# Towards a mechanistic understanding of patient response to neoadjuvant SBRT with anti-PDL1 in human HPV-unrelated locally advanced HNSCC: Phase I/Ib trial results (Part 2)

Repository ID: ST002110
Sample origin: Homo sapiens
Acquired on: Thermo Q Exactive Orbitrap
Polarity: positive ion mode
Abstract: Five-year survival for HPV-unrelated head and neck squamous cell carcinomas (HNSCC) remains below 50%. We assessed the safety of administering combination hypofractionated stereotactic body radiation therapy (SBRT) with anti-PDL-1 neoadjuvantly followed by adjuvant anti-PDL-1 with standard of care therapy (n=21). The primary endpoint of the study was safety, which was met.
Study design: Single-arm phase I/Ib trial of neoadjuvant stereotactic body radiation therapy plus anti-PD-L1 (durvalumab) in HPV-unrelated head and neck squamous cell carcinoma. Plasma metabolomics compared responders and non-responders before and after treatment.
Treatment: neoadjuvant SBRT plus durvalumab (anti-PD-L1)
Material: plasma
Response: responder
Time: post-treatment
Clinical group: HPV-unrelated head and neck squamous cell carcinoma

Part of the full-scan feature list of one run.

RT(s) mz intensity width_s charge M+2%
165 130.086 2.0e3 8 - -
165 510.355 1.3e3 4 - -
165 184.985 3.1e4 65 - -
165 223.988 2.5e4 37 - -
165 215.983 2.1e4 34 - -
165 226.012 1.8e4 41 - -
165 216.981 1.3e4 34 - -
165 84.057 1.3e4 8 - -
165 183.010 1.2e4 74 - -
165 526.431 9.7e3 4 1 -
165 377.326 6.4e3 9 1 -
165 570.457 6.2e3 5 - -
165 311.255 3.4e3 6 - -
165 783.067 3.3e3 4 - -
165 114.017 3.0e3 4 - -
165 183.020 2.4e3 9 - -
165 757.053 2.3e3 3 - -
165 756.077 2.3e3 10 - -
165 226.951 2.0e3 7 - -
165 162.907 1.9e3 4 - -
165 127.086 1.8e3 10 - -
166 111.522 6.6e3 6 - -
166 210.128 5.3e3 24 - -
166 184.018 1.4e3 5 - -
166 106.951 1.2e3 4 - -
166 743.540 1.5e3 2 - -
167 454.292 1.9e4 8 - -
167 468.308 1.8e4 7 - -
167 84.057 1.3e4 3 - -
167 163.133 8.9e3 48 - -
167 483.408 4.8e3 4 - -
167 742.062 4.1e3 4 - -
167 351.330 3.9e3 7 - -
167 487.360 3.8e3 10 - -
167 350.342 3.7e3 4 - -
167 476.274 3.5e3 5 - -
167 745.592 3.4e3 29 - -
167 490.290 3.4e3 8 - -
167 221.994 2.4e3 4 - -
167 185.007 2.0e3 14 - -
167 142.123 1.8e3 9 - -
167 116.143 1.7e3 9 - -
167 185.988 1.7e3 17 - -
167 231.251 1.6e3 8 - -
167 767.068 2.4e3 13 - -
168 90.507 5.1e3 8 - -
168 781.053 2.6e3 9 - -
168 86.060 1.7e3 6 - -
168 105.953 3.9e4 3 - -
168 337.167 1.4e4 3 - -
168 339.163 5.3e3 3 - -
168 469.312 4.5e3 5 - -
168 199.015 4.0e3 27 - -
168 121.023 3.0e3 30 - -
168 172.152 2.8e3 5 - -
168 107.070 2.5e3 22 - -
168 770.509 1.9e3 5 - -
168 116.082 1.9e3 7 - -
168 177.952 1.5e3 8 - -
168 120.102 1.3e3 7 - -
168 70.048 1.0e3 5 - -
169 112.018 3.1e4 34 - -
169 91.006 5.1e3 5 - -
169 198.017 3.1e3 26 - -
169 114.074 2.8e3 5 - -
169 229.199 1.6e3 6 - -
169 700.572 3.0e3 5 - -
169 224.988 2.8e3 15 - -
169 139.087 1.4e3 4 - -
170 269.226 1.0e5 2 1 -
170 111.519 6.9e4 38 - -
170 131.533 5.5e4 35 - -
170 480.308 1.6e4 5 1 -
170 730.593 7.7e3 21 - -
170 79.989 6.3e3 3 - -
170 482.360 5.3e3 6 - -
170 148.993 3.7e3 5 - -
170 820.525 3.6e3 18 - -
170 502.290 3.4e3 10 - -
170 798.596 2.6e3 21 - -
170 821.587 2.3e3 9 - -
170 195.993 2.0e3 12 - -
170 166.989 1.4e3 6 - -
170 226.216 1.3e3 6 - -
170 142.987 1.2e3 3 - -
170 81.045 1.1e5 2 - -
170 84.064 9.0e4 25 - -
170 113.071 8.8e4 2 - -
170 140.082 8.2e4 3 - -
170 99.055 3.6e4 4 - -
170 95.060 2.6e4 6 - -
170 98.071 2.1e4 6 - -
170 71.060 2.0e4 3 - -
170 179.093 2.0e4 6 - -
170 84.057 1.5e4 8 - -
170 152.082 7.1e3 3 - -
170 110.071 6.7e3 7 - -
170 120.056 5.9e3 3 - -
170 76.039 5.2e3 3 - -
170 109.076 3.7e3 8 - -
170 133.033 3.1e3 10 - -
170 690.563 2.0e3 4 - -
171 792.552 7.0e3 10 - -
171 744.553 5.5e3 13 - -
171 218.978 4.5e3 18 - -
171 123.941 4.5e3 3 - -
171 798.537 3.5e3 6 - -
171 717.590 3.0e3 13 - -
171 531.407 2.8e3 6 - -
171 820.581 2.5e3 6 - -
171 188.978 2.4e3 18 - -
171 818.567 2.3e3 8 - -
171 779.540 2.2e3 6 - -
171 756.582 1.9e3 7 - -
171 768.075 1.8e3 10 - -
171 326.378 1.8e3 4 - -
171 743.067 1.6e3 10 - -
171 800.672 1.3e3 4 - -
171 192.138 1.2e3 7 - -
171 703.574 1.9e5 18 1 11
171 544.339 1.0e5 4 1 5
171 732.553 9.7e4 21 1 18
171 520.339 4.5e4 4 1 -
171 788.608 3.5e4 26 - -
171 725.556 3.1e4 18 1 -
171 181.014 2.6e4 74 - -
171 566.321 2.3e4 4 1 -
171 766.573 2.3e4 21 - -
171 768.588 1.4e4 15 - -
171 174.957 1.1e4 19 - -
171 217.979 1.0e4 35 - -
171 208.015 1.0e4 30 - -
171 104.107 9.8e3 4 - -
171 542.321 9.6e3 4 1 -
171 256.263 9.1e3 3 - -
171 227.010 7.1e3 35 - -
171 787.665 7.1e3 7 - -
171 792.589 6.6e3 4 1 -
171 79.990 6.4e3 4 - -
171 796.619 6.4e3 17 1 -
171 742.572 5.1e3 8 - -
171 707.541 3.8e3 16 - -
171 807.634 3.6e3 9 - -
171 178.991 3.5e3 15 - -
171 408.248 2.7e3 10 - -
171 753.053 2.7e3 13 - -
171 825.559 2.6e3 8 - -
171 184.069 2.4e3 4 - -
171 834.654 2.4e3 7 - -
171 857.585 2.1e3 2 - -
171 103.095 2.0e3 5 - -
171 100.011 1.3e3 6 - -
172 112.519 2.9e3 9 - -
172 112.896 2.7e3 3 - -
172 512.334 2.5e3 5 - -
172 106.951 2.3e3 9 - -
172 785.083 2.2e3 6 - -
172 85.067 2.7e3 13 - -
173 91.504 2.5e3 4 - -
173 167.999 1.8e3 4 - -
173 227.015 1.7e3 5 - -
173 120.025 5.0e3 22 - -
173 142.991 1.9e3 7 - -
174 767.542 2.5e3 28 - -
174 282.279 1.1e4 3 - -
175 812.671 1.6e4 5 - -
175 767.576 1.4e4 25 - -
175 140.986 1.3e4 74 - -
175 179.093 1.1e4 3 - -
175 769.592 8.5e3 5 - -
175 770.566 7.8e3 3 - -
175 735.570 6.8e3 5 - -
175 163.098 5.9e3 3 - -
175 767.070 4.7e3 5 - -
175 219.976 3.9e3 11 - -
175 140.996 3.8e3 28 - -
175 754.060 3.5e3 9 - -
175 174.128 3.0e3 3 - -
175 812.493 2.7e3 5 - -
175 614.777 2.3e3 6 - -
175 132.957 2.0e3 6 - -
175 98.071 1.7e3 6 - -
175 228.232 1.5e3 3 - -
175 93.057 1.4e3 5 - -
175 142.984 1.1e3 4 - -
175 494.324 3.7e4 5 1 -
176 140.082 2.3e4 2 - -
176 268.263 1.1e4 3 - -
176 516.305 7.7e3 5 - -
176 209.013 4.9e3 41 - -
176 120.056 2.7e3 5 - -
176 112.520 2.7e3 5 - -
176 131.962 2.4e3 4 - -
176 791.575 1.9e3 6 - -
176 186.986 1.6e3 5 - -
176 132.531 2.3e4 43 - -
176 343.286 1.2e4 4 2 -
176 400.764 6.0e3 3 2 -
176 508.375 4.7e3 14 - -
176 163.001 2.4e3 12 - -
